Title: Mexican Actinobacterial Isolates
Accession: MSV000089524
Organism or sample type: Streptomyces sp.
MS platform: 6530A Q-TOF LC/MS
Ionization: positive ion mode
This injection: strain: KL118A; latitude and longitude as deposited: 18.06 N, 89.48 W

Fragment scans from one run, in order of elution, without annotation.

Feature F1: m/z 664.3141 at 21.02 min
118.0644, 8 / 120.0765, 9 / 132.0724, 7 / 146.0574, 25 / 159.0881, 14 / 188.0719, 100 / 205.0893, 10 / 496.1296, 3

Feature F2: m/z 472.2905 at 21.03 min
81.0731, 28 / 115.0373, 19 / 123.1132, 25 / 159.0604, 31 / 201.1099, 100 / 216.1209, 74 / 217.0006, 10 / 258.1644, 31 / 258.2577, 19 / 258.3063, 11 / 365.3474, 5 / 411.6980, 5

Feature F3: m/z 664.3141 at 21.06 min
103.0543, 15 / 118.0614, 6 / 120.0782, 33 / 132.0734, 25 / 134.0939, 5 / 144.9386, 5 / 146.0604, 47 / 149.8889, 9 / 159.0945, 20 / 160.0429, 10 / 166.0850, 51 / 177.0673, 4 / 188.0691, 100 / 188.9187, 4

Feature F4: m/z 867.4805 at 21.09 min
105.0678, 31 / 107.0816, 2 / 122.0957, 100 / 122.8695, 4 / 269.1638, 64 / 616.3635, 2

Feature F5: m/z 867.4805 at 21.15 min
77.0405, 16 / 105.0707, 100 / 122.0972, 67 / 130.0595, 3 / 148.0697, 4 / 269.1632, 48 / 270.2576, 5 / 369.1207, 9 / 569.9277, 3

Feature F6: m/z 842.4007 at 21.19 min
123.0516, 27 / 291.1413, 40 / 418.1281, 21 / 456.2311, 100 / 457.2247, 24 / 458.0394, 12 / 513.9852, 4 / 623.8395, 19

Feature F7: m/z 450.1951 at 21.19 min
69.0689, 46 / 69.8854, 6 / 114.0569, 87 / 132.0767, 74 / 142.0563, 17 / 159.0977, 22 / 254.0678, 25 / 277.0641, 20 / 278.0719, 26 / 282.0691, 27 / 283.0722, 13 / 285.1473, 74 / 294.0925, 12 / 295.0669, 17 / 302.1569, 14 / 305.1001, 4 / 320.1228, 31 / 330.0533, 17 / 346.1033, 40 / 346.9442, 6 / 364.1137, 100 / 364.6786, 14 / 447.1768, 10

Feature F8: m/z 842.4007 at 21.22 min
193.0558, 12 / 245.0726, 2 / 291.1426, 48 / 292.1679, 2 / 309.1576, 4 / 335.1360, 9 / 409.1484, 6 / 438.2191, 9 / 456.2267, 100 / 456.4269, 2

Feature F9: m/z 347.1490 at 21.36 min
105.0712, 17 / 105.9165, 3 / 189.9912, 19 / 201.0502, 9 / 231.0635, 9 / 233.0663, 13 / 253.0896, 11 / 261.0757, 100 / 261.1611, 4 / 261.8370, 16 / 262.0319, 3 / 275.0980, 23 / 287.1212, 3 / 301.1524, 8 / 329.1689, 5

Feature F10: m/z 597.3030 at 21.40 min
105.0690, 100 / 121.0632, 26 / 122.1317, 3 / 130.0602, 11 / 131.0441, 12 / 148.0633, 5 / 569.2703, 6

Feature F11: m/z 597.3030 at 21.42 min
77.0368, 17 / 105.0699, 100 / 121.0639, 13 / 122.0915, 16 / 130.0622, 15 / 138.0871, 11 / 148.0742, 12 / 164.0616, 7 / 285.1503, 11 / 372.1444, 6

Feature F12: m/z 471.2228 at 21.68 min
68.0488, 48 / 113.0735, 100 / 131.0780, 43 / 132.0570, 22 / 185.1226, 14 / 407.1181, 20

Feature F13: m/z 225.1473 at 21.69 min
57.0690, 12 / 143.1163, 21 / 206.9712, 15 / 225.1501, 100

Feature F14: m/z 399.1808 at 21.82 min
115.0528, 13 / 129.0581, 33 / 203.0640, 15 / 235.1076, 16 / 241.0478, 19 / 255.0916, 43 / 256.0680, 28 / 269.0770, 38 / 271.0986, 100 / 299.1106, 27 / 300.1073, 50 / 313.1471, 23 / 318.0858, 8 / 334.1324, 17

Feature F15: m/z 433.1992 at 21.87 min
67.0536, 100 / 71.0497, 42 / 97.0970, 36 / 106.0728, 84 / 113.0560, 43 / 184.1270, 34 / 225.1843, 5 / 227.1298, 16 / 255.1739, 8 / 257.0753, 21 / 259.0535, 18 / 261.0709, 36 / 269.0805, 18 / 282.0844, 18 / 299.0868, 20 / 301.1150, 31 / 329.1898, 16 / 343.1553, 18 / 369.1638, 43 / 403.1497, 11

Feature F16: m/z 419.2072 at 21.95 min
131.0871, 15 / 245.0755, 5 / 246.0884, 3 / 247.0950, 42 / 248.0743, 11 / 254.0862, 8 / 261.0714, 38 / 263.0862, 10 / 275.0894, 100 / 287.0895, 8 / 303.1153, 17 / 315.1154, 10 / 329.1281, 7 / 389.1149, 15

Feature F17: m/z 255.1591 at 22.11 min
107.0832, 57 / 109.1133, 24 / 125.0891, 15 / 135.1111, 7 / 137.0914, 34 / 139.0677, 34 / 149.1284, 61 / 151.1481, 30 / 163.1403, 24 / 167.1444, 43 / 175.1425, 21 / 179.1034, 11 / 190.8980, 6 / 191.1479, 12 / 193.1422, 14 / 195.1326, 100 / 231.9748, 12

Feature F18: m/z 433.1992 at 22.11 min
105.0684, 22 / 106.0724, 90 / 125.0991, 40 / 171.0988, 11 / 183.1152, 20 / 227.1198, 21 / 230.9565, 9 / 275.0869, 100 / 282.0814, 12 / 282.6938, 51 / 297.0998, 12 / 301.1147, 45 / 301.8117, 8 / 313.1008, 55 / 315.1118, 5 / 340.1120, 8 / 354.1539, 21 / 357.1376, 8 / 392.3218, 9 / 397.1625, 25

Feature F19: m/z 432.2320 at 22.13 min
105.0689, 100 / 120.0822, 56 / 121.0639, 4 / 130.0613, 35 / 146.0578, 15 / 218.0752, 3 / 268.1267, 4 / 270.0901, 8 / 299.0127, 10 / 301.1016, 5 / 301.2420, 3

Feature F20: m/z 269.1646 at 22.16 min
79.0486, 4 / 104.8673, 3 / 105.0724, 100 / 122.0966, 23 / 237.0611, 45 / 239.0847, 8

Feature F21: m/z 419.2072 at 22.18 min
71.0522, 18 / 83.0140, 26 / 185.0511, 8 / 193.0995, 6 / 205.7815, 2 / 231.0318, 10 / 244.0646, 7 / 244.1845, 4 / 247.0969, 30 / 253.0848, 3 / 261.0780, 76 / 262.3126, 10 / 263.8031, 8 / 275.0948, 100 / 282.1266, 3 / 283.1051, 7 / 284.1003, 9 / 285.0696, 15 / 287.1213, 12 / 289.0999, 5 / 289.2923, 5 / 299.1195, 3 / 301.1002, 10 / 302.1048, 21 / 315.1161, 31 / 327.1236, 13 / 327.7794, 10 / 329.1400, 8 / 378.0668, 5

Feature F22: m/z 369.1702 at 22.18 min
205.0784, 4 / 232.0493, 2 / 233.0741, 53 / 244.0735, 47 / 246.0489, 6 / 247.0508, 7 / 255.0554, 30 / 259.0945, 15 / 261.0724, 100 / 285.0988, 6 / 287.0861, 20

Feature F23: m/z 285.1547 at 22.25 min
57.0691, 35 / 93.0713, 9 / 121.0631, 100 / 138.0900, 47

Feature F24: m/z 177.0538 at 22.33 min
93.0376, 25 / 99.9335, 14 / 107.0479, 7 / 149.0243, 100

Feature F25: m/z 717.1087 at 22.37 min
152.0555, 56 / 211.0471, 13 / 227.1329, 43 / 239.0326, 59 / 253.0443, 20 / 266.0525, 17 / 267.0295, 63 / 269.7252, 10 / 270.1599, 31 / 283.2083, 11 / 295.0179, 49 / 297.0060, 21 / 321.0515, 100 / 323.0266, 31 / 323.3780, 12 / 361.0719, 25 / 377.0642, 13 / 441.1281, 16 / 459.0701, 11 / 467.0953, 13 / 469.0501, 42 / 470.0726, 31 / 484.0480, 28 / 498.0804, 9 / 503.0763, 36 / 511.0423, 12 / 513.0598, 39 / 527.0745, 5 / 536.0735, 9 / 540.0493, 20 / 553.1331, 8 / 554.0737, 24 / 555.0576, 13 / 556.2000, 8 / 572.0489, 6 / 580.2972, 14

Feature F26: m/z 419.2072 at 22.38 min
135.1122, 7 / 147.0741, 7 / 241.0827, 16 / 244.0639, 9 / 261.0784, 30 / 262.8578, 3 / 274.1151, 19 / 275.0970, 100 / 275.2679, 6 / 283.1124, 5 / 287.0843, 2 / 287.1330, 14 / 315.1161, 10 / 327.1078, 4 / 327.7244, 3 / 329.1334, 11

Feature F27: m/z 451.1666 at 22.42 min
56.9945, 4 / 57.0110, 4 / 57.0677, 45 / 71.0521, 23 / 81.0664, 48 / 83.0474, 43 / 83.0785, 6 / 84.0541, 13 / 117.0126, 41 / 121.0671, 75 / 122.0620, 6 / 133.0022, 19 / 133.0966, 59 / 147.0111, 7 / 175.0036, 50 / 227.0518, 20 / 245.0217, 10 / 256.2068, 25 / 275.0728, 35 / 321.0372, 19 / 325.0837, 13 / 331.1266, 100 / 338.0386, 15 / 351.3146, 9 / 377.0853, 13 / 387.1903, 35 / 394.0692, 8 / 413.1825, 7 / 433.1310, 23

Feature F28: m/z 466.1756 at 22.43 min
57.0698, 26 / 83.0514, 33 / 121.0600, 21 / 147.1208, 20 / 151.0150, 3 / 163.0150, 25 / 227.0390, 6 / 260.9760, 27 / 337.0244, 100 / 337.7602, 4 / 393.0858, 56 / 393.9351, 9 / 440.7166, 4

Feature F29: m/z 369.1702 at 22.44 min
81.0685, 100 / 105.0674, 47 / 231.0722, 46 / 244.0620, 91

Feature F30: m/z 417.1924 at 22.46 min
53.8991, 9 / 178.0770, 22 / 203.0551, 7 / 205.0372, 13 / 215.0759, 44 / 235.1589, 9 / 242.0985, 9 / 246.1038, 19 / 247.0949, 91 / 261.0780, 16 / 265.0907, 8 / 271.0956, 12 / 275.0912, 100 / 277.0433, 11 / 277.8080, 4 / 277.8924, 4 / 286.7852, 13 / 287.0910, 29 / 301.1018, 19 / 311.6905, 9 / 313.3716, 4 / 323.0971, 4 / 326.1527, 4 / 329.9471, 5 / 353.1849, 49 / 353.2600, 5

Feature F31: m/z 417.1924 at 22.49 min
97.1139, 9 / 122.0987, 22 / 197.0497, 45 / 215.0633, 8 / 216.0078, 16 / 232.0684, 49 / 247.0951, 25 / 254.0677, 69 / 255.0603, 61 / 261.1045, 37 / 275.0925, 100 / 275.3162, 6 / 323.1242, 12

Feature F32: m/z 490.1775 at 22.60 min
57.0715, 13 / 83.0483, 7 / 86.0930, 10 / 98.9832, 4 / 147.1140, 25 / 151.0095, 6 / 161.1338, 17 / 163.0090, 10 / 175.0093, 3 / 181.0269, 20 / 215.1092, 3 / 260.9900, 62 / 305.0291, 7 / 337.0225, 68 / 338.2381, 2 / 393.0898, 100 / 393.4305, 3 / 449.1854, 7

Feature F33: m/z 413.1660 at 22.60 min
189.0474, 100 / 223.1182, 14 / 238.0932, 21 / 246.0860, 34 / 257.8080, 4 / 273.0899, 47 / 334.1195, 33

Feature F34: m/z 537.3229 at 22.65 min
51.0205, 3 / 105.0694, 100 / 122.0948, 32 / 269.1636, 30

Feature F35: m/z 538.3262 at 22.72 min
105.0697, 100 / 106.0733, 14 / 122.0962, 42 / 123.0999, 8 / 269.1637, 19 / 270.1711, 7

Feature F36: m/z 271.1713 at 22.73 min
80.0610, 3 / 105.0692, 100 / 106.0735, 46 / 107.0787, 12 / 122.0934, 5 / 123.0971, 12 / 192.1162, 5

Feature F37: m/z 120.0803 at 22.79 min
91.0585, 24 / 103.0549, 49 / 120.0788, 100

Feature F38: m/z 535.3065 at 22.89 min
93.0706, 3 / 105.0694, 100 / 106.1059, 3 / 120.0819, 32 / 122.0956, 43 / 136.0724, 3 / 224.1475, 3 / 267.1387, 7 / 269.1656, 25

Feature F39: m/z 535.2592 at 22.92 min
103.0535, 10 / 105.0694, 100 / 120.0772, 9 / 122.0951, 32 / 224.1528, 4 / 267.1438, 6 / 269.1613, 22

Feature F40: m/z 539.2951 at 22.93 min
105.0696, 100 / 106.0728, 29 / 122.0958, 37 / 123.0992, 13 / 269.1659, 11 / 270.1678, 15 / 271.1693, 2
